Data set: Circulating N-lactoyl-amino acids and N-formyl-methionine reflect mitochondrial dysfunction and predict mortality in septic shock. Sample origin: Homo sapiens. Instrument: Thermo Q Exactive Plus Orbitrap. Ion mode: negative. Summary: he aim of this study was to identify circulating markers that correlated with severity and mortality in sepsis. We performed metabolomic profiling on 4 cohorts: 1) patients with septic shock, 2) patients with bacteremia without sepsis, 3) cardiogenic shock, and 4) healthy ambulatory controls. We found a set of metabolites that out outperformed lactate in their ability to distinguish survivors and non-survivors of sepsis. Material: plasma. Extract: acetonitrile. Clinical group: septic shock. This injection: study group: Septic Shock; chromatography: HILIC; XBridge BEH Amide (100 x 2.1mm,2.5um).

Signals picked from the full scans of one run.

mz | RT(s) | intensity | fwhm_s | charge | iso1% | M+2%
185.046 | 154 | 1.1e5 | 13 | - | - | -
343.140 | 154 | 1.0e5 | 7 | - | - | -
522.067 | 154 | 9.7e4 | 6 | - | - | -
403.103 | 154 | 9.6e4 | 13 | - | - | -
187.061 | 154 | 9.5e4 | 14 | - | - | -
280.029 | 154 | 9.4e4 | 6 | - | - | -
358.087 | 154 | 8.6e4 | 11 | - | - | -
134.061 | 154 | 7.9e4 | 11 | - | - | -
255.080 | 154 | 7.0e4 | 8 | - | - | -
179.071 | 154 | 6.7e4 | 11 | - | - | -
444.090 | 155 | 1.1e6 | 8 | 1 | 26 | -
265.144 | 155 | 1.0e6 | 12 | 1 | 21 | -
214.094 | 155 | 9.8e5 | 11 | 2 | 29 | -
226.054 | 155 | 9.2e5 | 12 | 1 | 11 | -
170.082 | 155 | 8.9e5 | 11 | - | - | -
446.291 | 155 | 8.9e5 | 11 | 1 | 32 | -
103.015 | 155 | 8.3e5 | 8 | - | - | -
283.264 | 155 | 8.1e5 | 8 | 1 | 18 | -
206.082 | 155 | 8.1e5 | 11 | 1 | 16 | -
157.087 | 155 | 7.3e5 | 9 | - | - | -
202.109 | 155 | 7.0e5 | 12 | - | - | -
270.125 | 155 | 6.7e5 | 12 | 1 | 29 | -
213.086 | 155 | 6.2e5 | 8 | 2 | 27 | -
263.078 | 155 | 5.3e5 | 9 | - | - | -
301.102 | 155 | 5.1e5 | 11 | 2 | 24 | -
208.058 | 155 | 4.5e5 | 9 | - | - | -
486.137 | 155 | 4.2e5 | 8 | 1 | 33 | -
203.129 | 155 | 4.1e5 | 13 | - | - | -
469.172 | 155 | 3.7e5 | 11 | - | - | -
235.118 | 155 | 3.6e5 | 7 | 2 | 33 | -
229.081 | 155 | 3.5e5 | 11 | 2 | 28 | -
336.160 | 155 | 3.5e5 | 11 | 2 | 38 | -
157.050 | 155 | 3.4e5 | 14 | - | - | -
319.140 | 155 | 3.4e5 | 11 | - | - | -
172.098 | 155 | 3.3e5 | 12 | - | - | -
221.083 | 155 | 3.1e5 | 8 | - | - | -
293.176 | 155 | 2.7e5 | 11 | - | - | -
229.145 | 155 | 2.5e5 | 12 | - | - | -
227.129 | 155 | 2.5e5 | 9 | - | - | -
139.007 | 155 | 2.5e5 | 15 | - | - | -
71.050 | 155 | 2.3e5 | 35 | - | - | -
317.124 | 155 | 2.3e5 | 11 | - | - | -
158.950 | 155 | 2.3e5 | 9 | - | - | -
131.035 | 155 | 2.2e5 | 35 | - | - | -
72.999 | 155 | 2.1e5 | 8 | - | - | -
232.925 | 155 | 2.1e5 | 6 | - | - | -
342.141 | 155 | 2.0e5 | 8 | - | - | -
277.087 | 155 | 1.9e5 | 8 | - | - | -
390.113 | 155 | 1.9e5 | 6 | - | - | -
387.181 | 155 | 1.9e5 | 8 | - | - | -
282.252 | 155 | 1.8e5 | 9 | - | - | -
171.066 | 155 | 1.8e5 | 8 | - | - | -
117.929 | 155 | 1.8e5 | 16 | - | - | -
327.154 | 155 | 1.7e5 | 8 | - | - | -
657.331 | 155 | 1.7e5 | 12 | - | - | -
215.092 | 155 | 1.7e5 | 9 | - | - | -
99.986 | 155 | 1.7e5 | 11 | - | - | -
99.007 | 155 | 1.6e5 | 23 | - | - | -
185.082 | 155 | 1.6e5 | 11 | - | - | -
331.176 | 155 | 1.5e5 | 8 | - | - | -
100.988 | 155 | 1.5e5 | 12 | - | - | -
656.273 | 155 | 1.4e5 | 8 | - | - | -
265.108 | 155 | 1.4e5 | 11 | - | - | -
510.253 | 155 | 1.3e5 | 9 | - | - | -
511.218 | 155 | 1.3e5 | 14 | - | - | -
317.114 | 155 | 1.3e5 | 12 | - | - | -
169.087 | 155 | 1.3e5 | 11 | - | - | -
187.097 | 155 | 1.3e5 | 13 | - | - | -
305.175 | 155 | 1.2e5 | 12 | - | - | -
273.171 | 155 | 1.2e5 | 28 | - | - | -
227.092 | 155 | 1.1e5 | 11 | - | - | -
433.120 | 155 | 1.1e5 | 14 | - | - | -
343.995 | 155 | 1.1e5 | 18 | - | - | -
108.022 | 155 | 1.1e5 | 18 | - | - | -
253.108 | 155 | 9.9e4 | 7 | - | - | -
310.081 | 155 | 9.1e4 | 9 | - | - | -
407.280 | 155 | 9.0e4 | 12 | - | - | -
347.186 | 155 | 8.2e4 | 9 | - | - | -
186.077 | 155 | 7.1e4 | 11 | - | - | -
287.087 | 156 | 9.4e5 | 8 | 2 | 30 | -
267.075 | 156 | 8.5e5 | 11 | 1 | 16 | -
341.081 | 156 | 7.7e5 | 8 | 1 | 18 | -
296.617 | 156 | 5.9e5 | 8 | 2 | 28 | -
383.128 | 156 | 3.9e5 | 7 | - | - | -
209.046 | 156 | 3.3e5 | 12 | - | - | -
473.168 | 156 | 2.9e5 | 5 | - | - | -
526.150 | 156 | 2.8e5 | 8 | - | - | -
275.104 | 156 | 2.7e5 | 7 | - | - | -
600.228 | 156 | 2.7e5 | 24 | 1 | 31 | -
295.028 | 156 | 2.6e5 | 12 | - | - | -
315.041 | 156 | 2.4e5 | 12 | - | - | -
199.098 | 156 | 2.3e5 | 14 | - | - | -
263.150 | 156 | 2.3e5 | 9 | - | - | -
798.420 | 156 | 1.8e5 | 14 | - | - | -
245.224 | 156 | 1.8e5 | 5 | - | - | -
179.035 | 156 | 1.8e5 | 11 | - | - | -
698.215 | 156 | 1.7e5 | 17 | - | - | -
106.059 | 156 | 1.7e5 | 14 | - | - | -
493.281 | 156 | 1.5e5 | 12 | - | - | -
599.261 | 156 | 1.5e5 | 12 | - | - | -
